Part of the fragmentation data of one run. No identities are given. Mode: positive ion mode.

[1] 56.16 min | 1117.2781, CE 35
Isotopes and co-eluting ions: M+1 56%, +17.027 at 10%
563.5492 58
627.2300 100
670.4947 89
1086.4664 82

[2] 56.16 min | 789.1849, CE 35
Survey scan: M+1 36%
231.1335 14
255.1719 9
359.2875 6
377.1447 17
395.1112 100
425.3359 9
541.1939 26
607.3237 21
625.1968 13
685.4005 22
703.0839 7
727.2041 28
753.2004 56
771.2402 25

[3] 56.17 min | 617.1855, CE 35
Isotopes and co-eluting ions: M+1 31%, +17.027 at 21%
271.2888 26
304.9933 23
348.1693 21
358.0793 19
366.9554 55
420.3698 21
431.4976 17
434.9614 28
452.8990 100
513.1238 20
572.0344 28
584.4025 19
588.4644 20
598.7771 43

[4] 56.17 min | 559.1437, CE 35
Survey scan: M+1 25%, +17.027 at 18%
215.1445 8
310.3537 100
352.0379 15
356.9237 5
380.3959 22
396.1160 20
474.2314 6
514.0875 15
524.4392 13

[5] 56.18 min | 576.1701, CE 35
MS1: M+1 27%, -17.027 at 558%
395.0179 100

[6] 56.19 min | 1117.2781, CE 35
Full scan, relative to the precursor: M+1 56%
524.2253 36
617.2803 100
617.9241 20

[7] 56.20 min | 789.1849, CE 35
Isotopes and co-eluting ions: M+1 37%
231.0815 15
254.9992 13
359.0299 8
377.1058 13
395.2108 100
425.1554 12
541.1220 16
607.2360 22
625.2833 17
685.2751 22
703.1263 6
727.1146 27
753.1426 54
771.1180 38

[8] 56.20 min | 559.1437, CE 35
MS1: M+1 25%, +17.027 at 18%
319.3795 11
346.3046 100
515.4311 12
541.6930 37

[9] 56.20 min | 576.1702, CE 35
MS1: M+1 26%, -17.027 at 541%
395.0322 100
558.1708 9

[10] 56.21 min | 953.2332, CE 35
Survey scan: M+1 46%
334.1345 26
435.0388 67
519.3262 33
520.0611 100
544.1899 35
565.3176 18
591.4432 25
627.7261 46
651.2975 39
771.4424 78
805.5089 49
836.6192 42
935.7667 17

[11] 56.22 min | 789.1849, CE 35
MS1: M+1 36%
231.1548 10
255.1343 12
339.1340 7
376.9779 24
395.1940 100
425.1334 18
541.1930 21
607.2188 21
625.2768 21
685.2549 23
703.2079 7
727.2798 31
753.1793 70
771.0225 38

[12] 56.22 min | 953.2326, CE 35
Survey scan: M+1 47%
518.8550 56
520.1826 100
920.3038 68
924.4810 37
934.4566 85
935.6324 33

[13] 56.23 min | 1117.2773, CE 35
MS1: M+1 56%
460.7836 26
559.3650 59
630.8400 20
777.5939 21
794.3153 28
836.8967 33
925.6962 25
954.5624 46
986.4016 18
1060.1211 11
1100.6289 100

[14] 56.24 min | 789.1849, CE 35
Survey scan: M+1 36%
231.1307 24
255.0430 14
395.1447 100
396.1577 27
541.0702 11
542.1044 13
685.3127 14
703.2285 9
727.2316 16
745.9249 8
753.2120 25
754.2093 13
771.1004 9
772.3868 10

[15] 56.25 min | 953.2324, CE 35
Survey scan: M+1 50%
291.1677 27
520.3793 100
521.3154 10
669.7355 35
728.5065 20
908.2240 18

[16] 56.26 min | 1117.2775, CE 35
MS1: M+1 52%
618.1930 90
623.5038 36
837.5717 45
860.9777 30
902.5433 88
1082.8998 51
1099.9993 86
1100.7491 100

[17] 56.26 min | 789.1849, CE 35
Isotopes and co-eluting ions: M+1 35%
231.2034 9
255.0856 14
378.2111 11
395.1469 100
396.1634 76
542.1638 11
607.8860 13
626.1120 10
686.2880 23
704.2130 18
728.1355 12
754.2139 31
771.1964 9
772.2099 14

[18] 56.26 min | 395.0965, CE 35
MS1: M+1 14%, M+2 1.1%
118.9622 4
146.9505 100
147.9821 15
164.9770 4
291.1110 10
377.1297 11
378.2263 4

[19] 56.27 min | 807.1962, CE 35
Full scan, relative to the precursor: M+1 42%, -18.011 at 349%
595.1429 24
599.0734 73
736.4871 88
788.5159 100

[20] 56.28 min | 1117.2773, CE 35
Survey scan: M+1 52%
586.0337 100
617.4197 18
984.7994 65
1100.7461 70

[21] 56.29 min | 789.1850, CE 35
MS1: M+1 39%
231.0233 12
255.1164 11
377.0729 14
395.1201 100
396.1385 31
541.1191 17
607.2642 22
625.3405 10
685.3870 13
728.2466 12
753.2089 26
754.1289 22
771.1781 10
772.2925 14

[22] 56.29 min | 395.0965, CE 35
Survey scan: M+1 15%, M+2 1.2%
119.0822 4
146.9596 100
148.0520 16
231.0171 4
291.1386 11
377.0985 11

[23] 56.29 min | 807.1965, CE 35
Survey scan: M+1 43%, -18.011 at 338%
281.2759 57
395.1536 63
575.0447 100
660.7657 51

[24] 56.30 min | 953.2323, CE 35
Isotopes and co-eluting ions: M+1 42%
317.0306 73
750.8150 39
791.6496 51
865.5941 100
918.3774 27
919.1188 87

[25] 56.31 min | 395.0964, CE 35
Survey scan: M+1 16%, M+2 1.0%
119.0562 5
146.9645 100
147.9584 54
291.0529 6
292.1682 11
377.1251 6
378.2164 16

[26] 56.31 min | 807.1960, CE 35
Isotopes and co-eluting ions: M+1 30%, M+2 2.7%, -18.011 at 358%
368.3739 30
560.5061 100
643.0618 41
788.8697 14

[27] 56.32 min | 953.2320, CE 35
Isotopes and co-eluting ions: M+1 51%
301.3753 27
383.1843 67
519.9779 37
936.0914 100

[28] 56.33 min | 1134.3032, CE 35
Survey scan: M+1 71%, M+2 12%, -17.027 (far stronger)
903.0355 23
1048.8604 69
1089.5378 28
1115.1965 100

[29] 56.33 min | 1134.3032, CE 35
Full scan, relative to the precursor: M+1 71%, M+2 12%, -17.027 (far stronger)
633.4138 40
641.3420 46
647.1665 27
777.9896 18
864.4702 26
878.5886 100
972.3827 27

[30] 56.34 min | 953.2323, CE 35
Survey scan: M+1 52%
475.1166 100

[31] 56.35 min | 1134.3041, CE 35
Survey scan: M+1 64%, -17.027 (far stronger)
629.6530 37
972.0454 89
986.3521 100
1061.9688 48
1088.8962 73
1101.8583 78

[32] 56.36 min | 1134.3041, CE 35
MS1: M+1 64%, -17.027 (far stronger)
679.8057 73
919.3604 81
955.9463 100
972.1958 58
1117.7916 46

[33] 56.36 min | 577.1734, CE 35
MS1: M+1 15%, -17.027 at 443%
273.1354 10
281.1418 11
336.3786 8
389.3125 18
395.0818 100
395.9625 95
409.2831 21
431.1061 21
540.0450 20
541.2639 17
558.1078 22
559.0877 31

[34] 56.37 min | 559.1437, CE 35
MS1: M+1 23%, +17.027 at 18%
245.0723 35
310.2135 36
354.7323 40
361.0702 40
378.3481 28
395.2098 27
396.3727 88
397.3469 69
489.6913 26
515.3348 42
524.6016 42
541.9239 93
542.8636 53
543.5030 100

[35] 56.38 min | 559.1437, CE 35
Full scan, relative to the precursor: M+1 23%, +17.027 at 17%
237.2133 9
307.7392 10
313.0066 9
359.1874 30
367.2931 25
377.3332 15
395.1797 100
427.2007 9
455.1906 43
466.8718 12
509.3162 12
523.2791 11
529.3286 14
541.2479 92

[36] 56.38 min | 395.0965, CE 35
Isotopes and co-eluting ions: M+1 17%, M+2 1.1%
119.0026 5
146.9518 100
165.0849 5
231.0684 8
291.1466 13
377.1251 13

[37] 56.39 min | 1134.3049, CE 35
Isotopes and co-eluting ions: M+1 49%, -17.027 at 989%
553.3545 66
1047.4731 100

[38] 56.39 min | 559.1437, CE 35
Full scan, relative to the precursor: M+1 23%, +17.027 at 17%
190.2117 57
269.2208 27
274.2004 29
292.2013 44
313.1898 36
333.2017 36
388.4460 61
394.9412 39
438.1929 48
457.4381 100
481.1408 80
519.3179 46
542.3702 80
543.4890 92

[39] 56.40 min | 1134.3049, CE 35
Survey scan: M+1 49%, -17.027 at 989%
395.2177 65
543.5027 76
795.2613 35
846.1958 78
953.6550 100
1020.0325 53
1059.8517 34
1073.6992 81
1089.4675 20
1116.6582 27

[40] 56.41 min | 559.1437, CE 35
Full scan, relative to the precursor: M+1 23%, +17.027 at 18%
275.3453 9
308.3304 26
311.2198 6
359.1949 5
376.8991 10
379.0054 5
395.1270 13
455.0727 27
475.4534 17
513.4843 16
523.1905 13
526.8149 27
541.2173 100
541.9005 4

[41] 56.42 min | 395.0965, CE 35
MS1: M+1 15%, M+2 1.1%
118.9527 5
146.9622 100
164.9641 5
231.1704 7
291.0845 15
377.1777 13

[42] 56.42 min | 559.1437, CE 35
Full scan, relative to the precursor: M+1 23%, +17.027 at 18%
270.9954 29
359.0557 44
396.7607 82
438.3311 49
442.1476 30
455.8856 29
457.7511 100
501.0893 41
501.7316 50
513.3230 30
519.1799 51
542.2620 86
542.9811 86
543.7189 30

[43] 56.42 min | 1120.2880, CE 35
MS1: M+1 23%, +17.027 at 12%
425.2685 100
856.5386 52
1062.5237 50
1084.7330 35

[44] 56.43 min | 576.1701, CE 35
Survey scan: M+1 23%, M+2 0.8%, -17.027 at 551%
183.0492 58
238.0132 39
291.2375 58
315.3893 83
339.0807 46
359.4381 82
395.1724 77
396.0859 43
473.4803 24
475.1209 32
483.2224 100
507.1152 42
558.7828 43
559.4709 26

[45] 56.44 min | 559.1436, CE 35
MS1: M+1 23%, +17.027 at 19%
240.2324 40
266.1172 52
514.5849 22
541.3422 100

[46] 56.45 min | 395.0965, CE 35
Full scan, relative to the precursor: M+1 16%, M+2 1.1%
118.9800 5
146.9742 100
164.9471 5
231.0743 8
291.1658 13
377.1536 15

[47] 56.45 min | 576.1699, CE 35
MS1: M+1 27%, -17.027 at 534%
262.1954 8
318.3752 38
333.2139 27
344.9633 11
394.2231 13
394.9812 63
396.2795 33
475.2326 29
476.9752 87
521.5463 6
558.8249 100

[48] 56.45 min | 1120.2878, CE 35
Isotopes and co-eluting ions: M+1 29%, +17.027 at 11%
545.4805 42
557.1627 90
1061.0459 35
1101.7531 100

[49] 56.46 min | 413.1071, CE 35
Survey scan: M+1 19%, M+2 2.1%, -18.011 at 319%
168.1578 5
224.9303 12
245.2189 11
264.3336 12
267.2533 6
321.2224 9
379.7607 7
385.4118 11
395.3743 100
396.3568 70

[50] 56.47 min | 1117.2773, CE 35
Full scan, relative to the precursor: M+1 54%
599.1448 41
766.4550 100
918.9291 53
1073.9376 30

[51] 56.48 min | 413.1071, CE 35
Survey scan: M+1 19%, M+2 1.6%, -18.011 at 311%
395.0673 100

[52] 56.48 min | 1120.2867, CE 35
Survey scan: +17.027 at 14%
351.3238 29
833.4841 100
871.5757 52
957.1852 18
1032.6838 75
1075.5148 80

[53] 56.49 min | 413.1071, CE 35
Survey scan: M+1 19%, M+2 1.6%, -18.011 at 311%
131.0656 6
148.8707 10
160.8881 9
179.1109 10
196.1245 9
243.9339 9
297.3116 6
328.0486 21
339.8604 7
367.4328 14
372.6648 13
386.1567 18
395.3740 100
396.1917 78

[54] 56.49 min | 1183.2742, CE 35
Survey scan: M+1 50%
395.2704 46
541.0928 30
607.4175 29
685.4382 35
753.2118 35
771.3027 50
789.1470 100
935.1014 29
1096.7471 46
1097.4049 81
1121.0017 31
1139.4614 76
1147.3583 33
1165.2902 22

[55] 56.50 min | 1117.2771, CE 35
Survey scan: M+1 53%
388.6749 61
419.2945 100
599.5273 58

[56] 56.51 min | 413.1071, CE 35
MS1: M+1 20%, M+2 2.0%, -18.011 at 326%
147.0360 5
395.0784 100

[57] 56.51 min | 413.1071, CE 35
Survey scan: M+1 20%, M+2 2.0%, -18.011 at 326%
242.9703 13
247.1060 5
248.2477 5
284.8812 8
295.0966 8
325.9927 7
341.2372 5
377.3940 5
382.2451 6
385.2001 13
386.2568 5
395.3986 100
396.3684 48

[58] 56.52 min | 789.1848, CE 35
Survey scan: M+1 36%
231.1491 15
395.0911 100
396.1833 86
397.0370 42
543.2932 23
607.0803 15
608.3251 31
609.0226 15
704.1304 18
728.5200 15
729.3776 15
754.1688 15
755.2083 64
772.9174 34

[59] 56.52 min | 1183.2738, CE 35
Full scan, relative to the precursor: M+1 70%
363.2991 23
395.0692 99
541.3531 100
753.3131 26
789.0520 56
935.1199 20
1001.2919 84
1011.1158 38
1015.8513 52
1020.4375 65
1060.9381 24
1138.8372 53
1153.6826 26
1164.7725 50

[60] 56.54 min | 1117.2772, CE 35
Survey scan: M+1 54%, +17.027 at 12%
556.4851 100
717.9536 91

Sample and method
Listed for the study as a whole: Petroselinum crispum, blank sample
Mass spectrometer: LTQ-FT (Thermo Fisher Scientific)
Run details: organism: Petroselinum crispum; cultivar: Paramount; tissue: shoot
Study: LC-MS analysis of parsley
Repository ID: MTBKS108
